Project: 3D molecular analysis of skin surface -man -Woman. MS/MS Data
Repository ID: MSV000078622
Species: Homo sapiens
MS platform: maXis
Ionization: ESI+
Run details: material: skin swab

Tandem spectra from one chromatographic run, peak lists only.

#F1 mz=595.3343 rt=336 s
#MZ, Int.
137.0603, 606
153.0849, 802
166.1301, 655
173.1079, 770
190.0180, 671
215.1333, 868
226.9810, 589
245.1579, 688
247.0626, 819
315.2276, 754
337.2546, 606
338.1324, 884
357.1910, 606
383.2360, 933
422.8750, 901
439.1924, 622
505.3562, 606
554.6372, 639
575.3421, 999
576.3324, 606
593.2612, 639
593.3325, 851

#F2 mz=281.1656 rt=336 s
#MZ, Int.
123.0470, 962
123.1133, 721
133.1231, 999
155.0985, 444
179.1726, 666
200.0798, 481
215.0311, 647
217.0878, 999
217.1259, 795
221.1299, 426
222.1789, 777
237.1437, 610
245.2203, 666
247.0595, 943
251.2442, 832
262.1399, 795
266.2582, 592
279.0783, 962
279.1149, 610
279.1648, 851
279.2030, 795
279.2513, 481

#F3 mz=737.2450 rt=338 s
#MZ, Int.
105.0327, 199
125.0977, 233
160.0906, 213
177.0529, 228
197.0842, 257
227.1339, 233
243.0805, 223
250.1694, 233
279.1082, 291
325.1890, 233
437.1905, 655
438.2034, 204
479.2152, 218
494.2454, 194
495.3082, 194
506.3454, 233
545.3669, 233
634.5151, 223
650.1321, 194
683.2461, 218
733.3647, 218
737.2529, 999

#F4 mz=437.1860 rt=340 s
#MZ, Int.
118.0842, 421
207.0913, 392
232.1256, 450
238.1564, 402
239.1725, 441
243.0838, 372
277.1698, 313
282.9755, 333
293.8046, 353
339.1801, 460
361.1707, 382
378.2418, 353
390.0144, 333
400.1538, 333
401.2694, 402
404.2052, 441
404.8297, 558
417.2574, 343
420.8271, 362
433.9278, 421
434.4586, 402
435.2723, 999

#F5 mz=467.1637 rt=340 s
#MZ, Int.
102.9645, 365
117.0698, 388
139.0763, 403
143.0357, 343
143.0833, 283
161.1324, 313
203.1103, 574
204.1133, 298
210.1501, 365
219.0966, 999
231.1381, 306
237.0703, 298
247.0525, 611
265.9596, 306
281.6980, 358
283.1061, 283
297.1507, 395
317.1601, 320
357.1610, 477
369.1768, 313
381.6830, 291
429.2306, 328

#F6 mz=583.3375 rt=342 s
#MZ, Int.
175.1513, 999
241.1328, 573
255.0444, 573
269.0751, 735
323.2039, 558
329.7310, 676
335.2146, 558
348.1980, 602
379.2087, 602
407.2964, 602
422.2943, 617
423.1659, 690
441.2431, 661
487.7847, 661
496.2346, 588
499.2720, 735
502.8763, 661
518.3248, 588
523.2165, 588
565.2438, 735
580.3438, 705
583.3455, 588

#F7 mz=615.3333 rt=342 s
#MZ, Int.
145.0977, 689
190.0922, 746
209.1012, 633
215.0312, 633
243.1304, 619
273.1387, 676
301.1854, 816
305.1674, 633
331.7000, 900
360.2144, 676
379.2451, 633
381.2011, 703
410.2057, 633
413.2124, 689
439.2177, 647
443.2941, 760
534.2230, 859
538.5192, 633
544.9213, 647
547.2748, 746
594.7786, 746
615.3367, 999

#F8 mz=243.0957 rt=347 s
#MZ, Int.
95.9840, 298
96.8576, 193
129.0556, 543
149.1265, 596
157.8623, 526
167.1245, 666
169.0288, 333
173.0713, 578
182.0350, 999
185.1063, 806
189.1303, 754
203.0413, 333
204.0754, 543
207.1372, 701
209.1127, 999
220.8727, 473
221.0442, 456
222.9451, 175
223.1247, 789
241.2070, 666

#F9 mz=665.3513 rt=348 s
#MZ, Int.
157.0805, 322
235.1436, 349
245.1363, 308
256.1002, 431
259.1421, 452
304.1564, 287
367.2635, 370
375.2132, 390
378.2187, 322
430.2705, 294
437.3177, 308
448.2781, 376
459.1908, 280
471.1717, 404
507.2984, 294
561.3090, 315
563.3857, 329
577.3988, 301
616.7829, 294
661.3865, 287
663.3840, 465
665.3583, 999

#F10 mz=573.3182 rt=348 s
#MZ, Int.
145.1046, 431
163.1066, 376
171.1105, 541
193.1200, 477
209.1300, 385
229.0158, 458
337.1075, 724
347.0662, 385
350.1729, 431
369.2343, 376
374.2114, 486
385.2205, 999
395.2044, 385
397.2329, 422
413.1619, 394
419.2078, 403
429.2694, 495
462.2453, 522
477.2439, 376
537.2682, 385
538.3021, 522
555.3186, 889

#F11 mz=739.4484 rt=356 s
#MZ, Int.
121.1009, 352
125.1000, 352
127.1094, 418
170.1381, 442
240.8547, 360
253.0489, 360
261.1838, 336
275.2051, 426
401.2136, 385
425.2114, 360
442.3140, 360
592.4315, 418
618.3607, 352
629.3071, 369
651.3410, 336
661.8778, 377
691.3344, 385
697.3237, 352
717.8016, 401
736.4443, 344
737.1432, 450
737.4142, 999

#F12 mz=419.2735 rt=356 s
#MZ, Int.
119.0899, 122
135.0522, 177
136.9323, 138
149.0195, 150
183.1886, 150
200.1137, 157
202.1205, 181
213.0192, 165
222.0841, 157
246.0439, 138
291.1870, 169
305.1673, 185
337.1049, 145
349.2089, 173
353.3047, 126
366.1848, 130
384.6870, 142
400.2255, 153
416.7662, 181
417.0141, 122
417.2599, 503
419.2781, 999
